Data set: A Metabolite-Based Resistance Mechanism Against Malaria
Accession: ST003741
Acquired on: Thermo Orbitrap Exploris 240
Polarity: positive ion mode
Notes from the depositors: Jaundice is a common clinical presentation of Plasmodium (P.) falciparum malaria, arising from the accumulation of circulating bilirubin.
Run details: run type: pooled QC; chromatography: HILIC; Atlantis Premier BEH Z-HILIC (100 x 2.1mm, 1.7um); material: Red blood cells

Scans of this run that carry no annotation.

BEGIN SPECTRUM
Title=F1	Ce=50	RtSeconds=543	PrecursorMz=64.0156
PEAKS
47.9183[100]
55.3666[90]
END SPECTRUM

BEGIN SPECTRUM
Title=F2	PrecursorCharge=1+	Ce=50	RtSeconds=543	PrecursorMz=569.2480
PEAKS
504.9623[100]
280.4837[82]
211.6084[80]
166.7171[80]
66.0343[73]
269.9958[72]
END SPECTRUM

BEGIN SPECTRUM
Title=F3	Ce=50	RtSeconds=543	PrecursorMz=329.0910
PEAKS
176.0404[100]
134.0188[56]
169.0715[18]
136.8952[15]
END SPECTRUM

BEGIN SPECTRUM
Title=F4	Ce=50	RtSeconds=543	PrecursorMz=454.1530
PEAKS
293.6808[100]
245.5866[91]
56.8409[91]
103.0634[86]
222.8308[86]
END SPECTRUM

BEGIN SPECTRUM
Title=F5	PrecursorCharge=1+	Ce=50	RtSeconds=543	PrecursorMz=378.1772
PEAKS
247.1099[100]
144.9930[94]
134.3055[57]
170.5142[53]
189.4244[52]
73.3854[51]
92.5070[50]
189.2785[48]
229.1711[46]
55.6419[44]
END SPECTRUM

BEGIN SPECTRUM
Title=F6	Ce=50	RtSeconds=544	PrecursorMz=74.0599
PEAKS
46.0651[100]
74.0599[6]
END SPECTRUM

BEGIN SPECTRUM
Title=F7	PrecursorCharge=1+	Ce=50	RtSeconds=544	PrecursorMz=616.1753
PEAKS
616.1736[100]
498.1522[91]
557.1656[84]
497.1436[59]
89.0920[13]
END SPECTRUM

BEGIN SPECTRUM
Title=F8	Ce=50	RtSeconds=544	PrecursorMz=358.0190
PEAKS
154.9191[100]
138.2565[97]
55.5191[97]
150.3959[93]
307.1827[92]
151.3946[92]
END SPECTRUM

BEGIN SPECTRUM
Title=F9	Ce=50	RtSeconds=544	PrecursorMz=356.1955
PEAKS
225.1269[100]
58.0650[63]
168.0705[60]
62.3421[47]
274.6272[42]
END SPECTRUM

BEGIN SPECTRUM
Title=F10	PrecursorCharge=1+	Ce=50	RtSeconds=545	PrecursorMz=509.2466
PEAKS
247.1089[100]
82.4317[47]
57.2542[46]
60.7614[46]
210.3207[45]
146.2391[45]
128.5477[43]
82.0434[42]
159.7960[41]
78.6597[41]
END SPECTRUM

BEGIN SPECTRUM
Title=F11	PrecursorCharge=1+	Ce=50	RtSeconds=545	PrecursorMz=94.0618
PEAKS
47.0531[100]
94.0648[14]
77.4995[7]
58.3004[7]
69.6406[7]
END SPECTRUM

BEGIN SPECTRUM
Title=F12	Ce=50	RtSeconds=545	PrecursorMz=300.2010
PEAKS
89.3087[100]
89.0596[98]
164.2407[85]
292.5226[81]
62.5164[76]
END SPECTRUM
